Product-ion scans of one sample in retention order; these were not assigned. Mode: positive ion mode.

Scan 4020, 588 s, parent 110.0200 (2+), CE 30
52.570|15  53.365|16  60.069|16  67.833|49  67.837|100  75.380|16  97.425|83  104.803|17  113.435|18  209.024|17.

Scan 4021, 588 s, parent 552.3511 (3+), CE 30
117.091|5  124.081|14  131.070|8  133.086|100  134.089|5  146.094|5  155.099|10  175.096|5  177.112|50  199.125|19  207.638|7  221.139|29  221.640|5  229.652|13  243.151|13  251.665|12  265.164|8  273.677|9  283.175|7  285.515|6  295.692|5  526.324|5  541.000|9  541.336|11  546.675|14  547.011|10  709.447|6  828.520|5.

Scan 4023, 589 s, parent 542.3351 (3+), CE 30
117.091|7  124.081|10  129.055|8  131.070|13  133.086|100  134.089|8  146.094|6  147.065|9  153.083|5  155.099|7  175.096|8  177.112|45  191.091|6  199.125|14  207.639|6  221.139|22  221.640|5  229.652|10  243.152|9  251.665|9  265.165|9  273.679|6  524.982|10  525.318|7  530.659|8  530.990|14  531.326|6  536.995|6.

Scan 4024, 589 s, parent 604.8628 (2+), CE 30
87.044|23  89.060|100  102.068|8  117.055|7  117.091|7  124.081|4  131.070|6  133.086|73  134.089|3  155.099|4  161.082|3  175.096|3  177.112|28  199.125|9  205.107|13  207.639|4  221.139|15  221.638|3  229.652|7  243.151|8  243.650|5  249.133|4  251.665|6  265.165|3  283.176|3  590.866|3  872.547|3  944.566|3.

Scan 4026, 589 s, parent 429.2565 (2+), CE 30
67.843|6  73.029|100  74.032|3  80.055|3  87.044|6  89.060|31  97.426|3  102.068|2  117.055|2  133.086|17  177.112|6  205.107|5  221.139|4  243.152|2  243.651|2  384.236|14  384.737|3  392.748|7  393.249|3  406.745|4  429.253|4  840.478|4.

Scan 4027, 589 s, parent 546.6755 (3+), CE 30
117.091|7  124.081|13  131.070|7  133.086|100  134.089|5  146.094|5  155.099|11  175.097|5  177.112|46  177.614|3  178.115|4  199.125|20  199.627|4  207.639|6  221.138|29  221.640|5  229.652|11  243.151|14  251.664|8  256.164|4  265.165|9  273.678|7  283.175|6  285.515|5  327.201|3  353.217|4  797.500|6  798.001|4.

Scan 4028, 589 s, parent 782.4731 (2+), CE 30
113.059|5  117.091|10  124.080|5  131.070|11  133.086|96  134.089|4  146.093|4  147.065|9  175.097|6  177.112|39  191.091|6  193.049|5  199.124|5  207.638|6  221.138|13  229.652|9  235.118|6  236.641|4  251.664|8  258.655|6  273.677|5  280.668|5  302.680|4  765.456|4  773.960|33  774.463|21  774.961|6  782.474|100.

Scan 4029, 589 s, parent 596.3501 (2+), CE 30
87.044|24  89.060|100  90.063|3  102.067|16  113.060|3  117.055|4  117.091|7  124.081|9  131.070|5  133.086|81  134.089|3  146.094|4  155.099|11  161.081|3  164.104|4  168.106|2  175.097|4  177.112|44  177.613|3  199.125|18  199.627|3  205.107|7  221.138|23  221.640|3  243.151|6  265.164|4  283.175|4  327.201|3.

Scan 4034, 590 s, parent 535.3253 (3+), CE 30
111.073|3  113.060|3  117.091|6  124.081|21  131.070|7  133.086|100  134.089|4  146.094|12  153.599|3  155.099|20  164.104|8  168.107|6  175.097|5  177.112|61  177.614|4  178.116|4  186.117|3  190.120|3  197.625|3  199.125|27  199.627|4  221.138|26  221.640|4  239.149|3  243.152|9  265.165|4  283.175|7  327.200|3.

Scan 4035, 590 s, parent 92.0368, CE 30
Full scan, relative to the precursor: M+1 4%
52.019|43  67.904|100  68.012|10  89.002|33  90.000|13.

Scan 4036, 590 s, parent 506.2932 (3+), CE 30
109.057|10  113.060|4  117.091|7  124.081|14  129.055|13  131.070|23  133.086|100  134.089|7  146.094|10  147.065|12  153.083|8  155.099|12  164.104|5  175.097|13  177.112|53  191.091|10  199.125|14  206.115|8  207.123|4  207.640|4  219.123|5  221.138|20  228.128|5  235.117|10  243.151|9  250.141|6  265.164|6  283.175|4.

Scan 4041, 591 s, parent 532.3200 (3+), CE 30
117.091|7  124.081|10  129.055|8  131.070|15  133.086|100  134.089|7  146.094|8  147.065|10  153.083|5  155.099|9  175.097|10  177.112|47  191.091|8  199.125|13  207.639|7  221.139|28  221.640|6  229.652|8  235.118|5  243.152|11  251.665|8  265.164|6  273.677|5  283.175|7  514.966|6  515.300|6  520.644|7  520.974|8.

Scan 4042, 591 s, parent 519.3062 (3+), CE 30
109.057|25  117.091|10  124.081|20  129.055|34  131.070|27  131.572|5  133.086|100  134.089|6  146.094|9  147.065|5  151.584|6  153.084|28  155.099|13  164.104|7  168.107|6  173.080|4  175.097|27  177.112|54  178.116|5  191.091|5  197.109|11  199.125|20  219.123|8  221.138|17  235.118|5  243.151|5  283.175|5  299.062|10.

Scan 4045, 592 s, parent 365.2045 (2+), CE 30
67.861|7  88.023|10  89.060|41  97.423|4  110.036|100  110.538|10  133.086|13  149.023|5  176.075|7  193.049|23  195.123|15  207.094|4  229.107|14  229.609|4  237.075|13  239.149|3  251.120|57  251.622|15  259.634|4  273.133|7  281.102|21  325.129|30  348.178|14  348.681|6  369.154|19  370.159|3  413.182|6  457.208|3.

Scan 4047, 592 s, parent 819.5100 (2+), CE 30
113.060|5  117.091|8  124.081|4  131.070|7  133.086|97  134.090|5  175.097|6  177.112|39  199.125|4  207.639|5  221.139|17  229.652|9  243.151|6  251.664|11  265.165|5  273.678|8  283.175|7  295.691|4  802.483|4  810.998|38  811.499|31  812.000|10  819.511|100  1092.676|4  1136.694|4  1180.732|4  1224.759|5  1268.787|4.

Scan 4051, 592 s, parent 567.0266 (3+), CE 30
117.091|6  124.081|12  131.070|6  133.086|100  134.089|4  146.094|6  155.099|10  175.096|4  177.112|48  199.125|17  199.627|4  207.639|7  221.139|22  221.640|5  229.652|13  243.152|12  251.665|12  265.165|8  270.840|5  273.678|7  283.176|6  300.191|5  555.678|8  556.011|7  561.352|15  561.686|12  562.021|4  731.461|4.

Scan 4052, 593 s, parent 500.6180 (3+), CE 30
104.043|6  109.057|10  111.073|5  117.091|10  124.081|19  129.055|12  131.070|29  133.086|100  134.089|6  146.093|17  147.065|19  153.083|11  155.099|14  162.089|8  168.107|8  175.096|14  177.112|57  184.102|7  190.120|8  191.091|8  199.125|11  206.116|11  221.138|23  228.128|11  235.118|12  243.151|7  265.165|7  283.175|5.

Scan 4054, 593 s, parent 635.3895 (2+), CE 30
89.060|100  102.068|6  117.054|6  117.091|8  124.081|6  131.070|5  133.086|77  134.089|4  155.099|3  161.081|4  175.097|5  177.112|29  199.125|4  205.107|13  207.639|5  221.139|12  221.637|4  229.652|8  243.152|6  243.649|7  251.665|6  265.662|6  273.678|5  612.881|13  613.384|6  626.876|17  627.380|10  635.391|48.

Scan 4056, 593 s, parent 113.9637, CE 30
58.120|10  67.689|12  67.829|100  97.424|48.

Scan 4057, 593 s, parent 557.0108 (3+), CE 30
117.091|10  124.081|11  129.055|11  131.070|16  133.086|100  134.089|7  146.094|8  147.065|15  155.099|9  175.097|11  177.112|53  191.091|9  199.125|14  207.638|7  221.139|25  229.652|9  243.151|10  251.665|10  265.164|6  273.678|8  280.668|6  283.175|6  539.658|9  539.992|8  545.333|13  545.665|13  551.668|7  557.016|6.

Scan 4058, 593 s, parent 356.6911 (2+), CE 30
62.061|4  67.824|24  88.023|17  89.060|54  90.063|4  97.421|5  97.428|7  110.036|100  110.538|11  133.085|15  149.024|11  176.076|7  193.049|22  195.123|8  229.107|31  229.610|4  237.075|16  239.148|5  251.120|32  273.134|5  281.103|38  282.105|5  325.129|37  326.131|4  369.154|26  370.156|5  413.179|6  457.208|5.

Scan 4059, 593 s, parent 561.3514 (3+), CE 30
117.091|6  124.081|11  131.070|7  133.086|100  134.089|5  146.093|8  155.099|7  175.096|5  177.112|52  199.125|19  207.639|7  221.138|34  221.641|5  229.652|12  243.151|14  243.653|4  251.665|11  265.164|8  270.840|4  273.677|8  283.176|5  295.690|5  309.189|3  327.200|4  353.216|5  397.243|3  811.501|4  819.517|4.

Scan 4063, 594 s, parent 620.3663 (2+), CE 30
87.044|56  89.060|100  103.039|76  103.075|6  117.055|10  117.091|5  124.081|5  131.070|13  133.086|69  147.065|12  175.097|6  177.112|25  191.091|7  205.107|14  221.138|9  221.638|5  237.076|8  243.649|9  249.134|4  265.662|8  273.678|5  287.676|5  589.305|6  597.855|10  602.848|14  603.351|6  611.856|10  620.367|85.

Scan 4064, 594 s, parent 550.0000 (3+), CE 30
117.091|7  124.081|18  131.070|7  133.086|100  134.089|4  146.094|10  153.599|2  155.099|22  155.601|3  164.104|8  168.107|6  175.096|5  177.112|64  177.614|4  178.115|3  190.119|2  199.125|28  199.627|5  219.124|2  221.138|31  221.640|5  239.149|3  243.152|8  251.091|2  265.165|5  283.175|8  309.190|2  327.201|3.

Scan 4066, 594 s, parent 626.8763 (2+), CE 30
87.044|23  89.060|100  102.067|7  117.054|7  117.091|8  131.070|5  133.086|72  134.089|3  155.099|4  161.081|4  175.096|4  177.112|30  199.125|7  205.107|15  207.639|6  221.139|18  221.638|3  229.652|7  243.151|7  243.650|6  249.133|4  251.665|6  265.164|4  265.662|5  273.677|4  283.175|5  960.602|3  1032.617|3.

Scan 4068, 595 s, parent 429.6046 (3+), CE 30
89.060|100  90.063|6  97.422|7  102.068|12  117.055|12  117.091|7  124.081|11  131.070|7  133.086|93  134.089|6  146.094|6  155.099|7  164.105|4  177.112|35  199.125|13  205.107|12  207.639|5  221.139|18  221.640|6  229.652|4  243.152|7  251.664|4  265.165|5  283.175|5  408.924|10  409.257|5  547.336|6  635.389|4.

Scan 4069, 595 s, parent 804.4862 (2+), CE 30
113.060|5  117.091|10  124.081|4  131.070|12  133.086|82  134.089|5  146.094|5  147.065|10  175.097|8  177.112|31  191.092|5  199.125|3  207.639|5  221.139|12  229.652|8  235.118|3  236.641|3  251.665|6  258.654|7  273.679|5  280.667|6  283.177|4  353.217|4  795.975|30  796.477|23  796.980|8  804.489|100  1282.734|3.

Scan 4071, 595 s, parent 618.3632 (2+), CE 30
87.044|23  89.060|100  90.063|3  97.425|4  102.068|14  113.059|3  117.054|4  117.091|6  124.081|12  130.086|2  131.070|6  133.086|83  134.089|3  146.094|5  155.099|13  164.104|3  168.107|2  175.097|4  177.112|46  177.614|2  199.125|21  205.107|9  221.139|23  221.640|2  239.148|3  243.152|10  265.164|3  283.175|4.

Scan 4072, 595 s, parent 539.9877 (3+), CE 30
117.091|8  124.081|15  129.055|23  131.070|18  133.086|100  134.089|4  146.094|10  147.066|4  153.083|9  155.099|12  164.104|5  168.107|7  175.096|14  177.112|52  177.614|3  184.102|5  190.120|4  191.091|4  197.109|7  199.125|24  199.627|4  219.123|6  221.139|29  221.641|4  235.118|4  243.152|11  265.165|7  283.175|5.

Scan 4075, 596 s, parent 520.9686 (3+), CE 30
109.057|11  113.059|4  117.091|7  124.080|11  129.054|11  131.070|21  133.086|100  134.089|5  146.093|7  147.065|14  153.083|6  155.099|13  168.107|4  175.096|8  177.112|49  184.102|4  191.092|10  199.125|16  206.115|8  219.123|5  221.138|20  228.128|7  235.117|12  236.641|6  243.151|7  250.142|5  265.165|5  503.307|5.

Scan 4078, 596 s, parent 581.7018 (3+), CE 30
124.081|12  131.070|6  133.086|100  134.089|6  146.094|7  155.099|13  175.097|6  177.112|50  199.125|18  207.638|9  221.139|30  229.652|14  243.152|14  251.665|13  265.165|11  273.677|10  283.176|6  295.691|5  561.353|5  570.351|8  570.686|7  576.028|15  576.362|11  576.699|6  581.701|6  731.460|6  753.469|6  828.511|5.

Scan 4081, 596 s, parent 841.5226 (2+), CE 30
117.091|10  124.080|5  131.070|9  133.086|94  134.089|5  146.094|4  175.096|6  177.112|43  199.126|7  207.639|6  219.123|4  221.138|14  229.652|10  243.151|10  251.665|12  265.165|7  273.677|7  283.174|4  295.690|7  833.011|43  833.513|33  834.012|19  841.524|100  1092.680|4  1180.731|4  1224.750|4  1268.777|4  1312.801|5.

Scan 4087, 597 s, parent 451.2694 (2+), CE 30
67.812|9  73.029|100  73.065|3  74.032|2  80.055|3  87.044|8  89.060|35  97.428|3  102.067|2  110.071|12  117.055|3  117.091|3  133.086|21  156.077|6  177.112|8  199.125|3  205.107|5  221.137|3  243.152|3  243.649|3  406.248|13  406.305|4  406.750|3  414.762|8  415.263|2  428.757|3  451.268|13  884.504|3.

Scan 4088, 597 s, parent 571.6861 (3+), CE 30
124.081|12  129.054|11  131.070|15  133.086|100  134.089|5  146.093|6  147.065|14  155.099|11  175.096|9  177.112|45  191.091|8  199.125|13  207.639|6  221.139|22  221.640|5  229.652|10  243.152|9  251.665|8  258.654|5  265.165|7  273.678|6  554.332|10  554.669|6  560.009|14  560.341|12  566.012|6  566.348|6  571.689|7.

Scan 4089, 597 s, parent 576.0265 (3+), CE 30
124.080|12  131.070|7  133.086|100  134.089|4  146.094|5  155.099|9  164.104|4  175.096|4  177.112|49  199.125|17  207.639|7  221.138|30  221.640|3  229.652|12  239.148|4  243.151|13  243.653|3  251.665|9  256.163|3  265.165|7  270.840|3  273.678|7  283.175|6  285.516|3  295.690|3  309.190|4  353.218|3  828.515|3.

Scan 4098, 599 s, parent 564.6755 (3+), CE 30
117.091|6  124.081|19  124.582|2  131.070|7  133.086|100  134.089|4  146.094|10  153.599|2  155.099|21  155.601|2  164.104|8  168.107|5  175.097|5  177.112|60  177.614|4  178.116|3  190.120|2  197.625|3  199.125|27  199.627|4  221.139|30  221.640|4  239.149|3  243.152|8  265.165|5  283.175|7  309.190|2  327.201|3.

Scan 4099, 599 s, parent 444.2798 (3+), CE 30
102.068|18  117.055|7  117.091|7  124.081|12  131.070|7  133.086|100  146.094|7  155.099|12  164.104|6  177.112|50  193.050|8  199.125|20  205.107|15  207.639|7  221.139|28  221.639|7  229.652|9  243.152|14  243.650|7  251.664|8  265.165|8  273.679|6  283.175|6  423.598|15  423.932|9  547.335|7  591.360|6  657.406|9.

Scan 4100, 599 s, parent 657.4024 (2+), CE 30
102.068|10  117.055|9  117.091|11  124.081|8  131.070|8  133.086|99  161.081|7  175.097|6  177.112|39  199.125|8  205.107|22  207.639|8  221.139|19  229.652|15  243.151|8  243.649|11  251.665|12  265.662|11  273.678|10  283.176|5  287.675|6  626.377|6  634.894|22  635.393|10  648.891|33  649.391|16  657.404|100  960.597|6.

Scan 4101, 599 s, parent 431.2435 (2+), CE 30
68.189|3  73.029|5  87.044|6  89.060|42  102.068|3  110.036|3  133.086|23  149.023|32  150.027|3  177.112|8  193.049|100  194.053|9  221.139|4  237.076|32  238.079|3  281.102|4  591.361|2  635.386|6  652.411|8.

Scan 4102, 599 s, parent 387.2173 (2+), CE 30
88.023|10  89.060|45  110.036|100  110.538|13  133.086|16  149.023|6  154.062|4  176.075|7  177.112|3  193.050|17  195.123|9  207.094|3  229.107|4  237.076|12  239.149|4  251.120|15  251.621|4  273.133|50  273.635|10  281.102|23  295.147|9  295.648|3  325.129|21  326.131|3  369.155|20  370.193|14  370.693|6  413.181|8.

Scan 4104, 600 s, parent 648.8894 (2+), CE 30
90.063|4  97.423|4  102.068|7  117.055|9  117.091|12  124.081|6  131.070|8  133.086|100  134.089|5  161.081|4  175.097|5  177.112|42  199.125|12  205.107|22  207.639|6  221.138|25  221.637|6  229.652|12  243.151|9  243.650|11  249.133|6  251.665|7  265.164|5  265.662|6  273.677|7  283.174|5  327.201|4  353.219|5.

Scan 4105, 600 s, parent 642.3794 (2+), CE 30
89.060|91  90.063|5  97.428|5  102.067|7  103.039|69  103.075|7  117.055|12  117.091|9  131.070|10  133.086|73  147.065|10  175.097|8  177.112|26  191.091|6  199.126|5  205.107|13  221.138|9  221.638|6  229.652|5  243.649|10  265.663|7  619.867|11  620.369|6  624.863|8  625.364|5  633.867|14  634.371|7  642.381|100.

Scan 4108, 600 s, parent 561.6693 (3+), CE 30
117.091|8  124.081|11  129.055|15  131.070|19  133.086|100  134.089|7  146.094|6  147.065|16  153.084|6  155.099|7  175.096|12  177.112|47  191.091|12  199.125|11  221.139|21  221.640|5  229.652|6  235.118|7  243.152|7  251.665|7  258.655|5  265.164|6  544.318|6  544.650|7  549.993|10  550.325|8  555.998|6  561.671|6.

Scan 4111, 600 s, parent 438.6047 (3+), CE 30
97.424|7  102.068|25  117.055|9  117.091|5  124.081|14  131.070|7  133.086|100  134.090|5  146.094|6  149.024|3  155.099|12  164.104|6  175.096|5  177.112|47  193.050|9  199.126|18  205.107|9  207.638|4  221.138|28  221.640|4  229.652|5  239.149|3  243.152|11  243.652|5  251.666|3  265.164|5  283.175|5  547.333|3.

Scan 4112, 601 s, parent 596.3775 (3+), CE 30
124.081|12  131.070|7  133.086|100  146.094|8  155.099|11  175.097|5  177.112|49  199.125|19  207.639|8  221.139|31  229.652|14  243.152|13  251.665|15  265.165|9  270.840|5  273.678|11  283.176|6  295.692|6  585.028|11  585.362|9  590.703|23  591.037|15  591.371|9  596.380|6  753.473|6  775.484|6  797.499|5  872.543|5.

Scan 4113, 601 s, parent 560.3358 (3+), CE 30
117.091|8  124.081|14  129.055|9  131.070|14  133.086|100  134.089|5  146.094|8  147.065|6  153.084|4  155.099|11  164.104|4  168.107|4  175.096|9  177.112|54  178.116|4  191.092|5  199.125|18  206.115|5  221.139|30  221.641|4  228.129|4  229.652|5  235.118|6  243.152|12  251.665|5  256.165|4  265.165|7  283.176|6.

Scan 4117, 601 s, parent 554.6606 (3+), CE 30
117.091|7  124.081|19  129.054|7  131.070|13  133.086|100  134.089|5  146.094|12  147.065|5  153.083|4  155.099|17  164.104|5  168.107|8  175.096|10  177.112|56  184.102|4  190.120|5  191.091|4  199.125|25  199.627|4  206.115|4  219.123|4  221.139|27  221.641|3  235.118|4  243.151|10  265.164|7  283.176|6  327.201|4.

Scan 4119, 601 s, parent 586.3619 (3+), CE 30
124.081|11  129.054|11  131.070|15  133.086|100  134.089|8  146.094|8  147.065|14  155.099|10  175.097|10  177.112|50  191.091|9  199.125|15  207.639|7  221.139|23  229.652|12  243.152|10  251.664|9  258.655|7  270.840|6  273.678|8  569.008|10  569.342|9  574.683|23  575.017|19  575.351|8  580.689|8  581.020|6  586.362|12.

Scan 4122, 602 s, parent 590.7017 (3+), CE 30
124.081|12  131.070|7  133.086|100  134.089|5  146.094|7  155.099|11  164.104|4  175.096|6  177.112|53  199.125|20  207.639|9  221.139|32  221.640|4  229.652|14  239.149|4  243.151|17  243.653|4  251.665|13  265.164|9  270.841|5  273.678|8  283.175|7  285.515|5  295.691|5  309.191|4  327.201|5  343.165|14  353.217|5.

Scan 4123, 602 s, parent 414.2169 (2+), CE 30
59.050|4  73.029|6  87.044|10  88.023|5  89.060|59  90.063|3  102.067|4  103.039|2  107.070|3  110.036|17  115.075|5  131.070|3  133.086|36  134.089|2  149.023|32  150.027|2  177.112|15  193.049|74  194.053|6  221.139|4  237.076|100  238.079|11  281.102|4  327.201|2  397.309|3.

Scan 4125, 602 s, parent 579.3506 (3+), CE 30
124.081|20  131.070|7  133.086|100  134.089|4  146.094|10  155.099|21  155.601|3  164.105|8  168.107|7  175.097|5  175.612|2  177.112|65  177.614|4  178.116|3  190.120|3  197.625|2  199.125|30  199.627|5  219.123|3  221.139|33  221.640|5  239.149|3  243.152|12  265.165|7  283.176|8  309.191|2  327.202|4  371.228|2.

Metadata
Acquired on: Thermo Scientific Q Exactive Plus
